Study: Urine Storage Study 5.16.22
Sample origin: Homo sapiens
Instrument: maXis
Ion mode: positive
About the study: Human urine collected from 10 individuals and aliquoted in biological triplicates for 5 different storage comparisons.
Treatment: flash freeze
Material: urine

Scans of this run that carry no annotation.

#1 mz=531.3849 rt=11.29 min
strong (>30%): 531.385
weak (<5%): 529.354 529.420

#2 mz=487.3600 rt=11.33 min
strong (>30%): 487.361
weak (<5%): 181.088

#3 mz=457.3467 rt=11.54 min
strong (>30%): 457.351
medium (5-30%): 123.041 181.085 209.081

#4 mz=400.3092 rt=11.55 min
strong (>30%): 123.042 197.081 400.313
medium (5-30%): 89.057 121.065 122.067 165.090 179.104

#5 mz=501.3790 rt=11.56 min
strong (>30%): 501.375
medium (5-30%): 137.057 237.109 295.157

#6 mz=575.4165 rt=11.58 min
strong (>30%): 575.416
medium (5-30%): 123.044 209.086

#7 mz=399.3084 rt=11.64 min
strong (>30%): 399.310
medium (5-30%): 121.065 147.080 165.092 271.156
weak (<5%): 123.042 231.175

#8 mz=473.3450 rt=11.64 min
strong (>30%): 473.346
medium (5-30%): 263.204 471.284

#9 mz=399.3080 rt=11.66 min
strong (>30%): 399.307
medium (5-30%): 121.066 165.094 271.154
weak (<5%): 233.189

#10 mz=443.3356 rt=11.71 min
strong (>30%): 443.333
medium (5-30%): 123.042
weak (<5%): 121.065 233.191 253.112 277.217

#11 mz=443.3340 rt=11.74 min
strong (>30%): 443.334
medium (5-30%): 315.179
weak (<5%): 123.044 147.079 197.080 277.222

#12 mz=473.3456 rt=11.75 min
strong (>30%): 473.346
medium (5-30%): 123.040
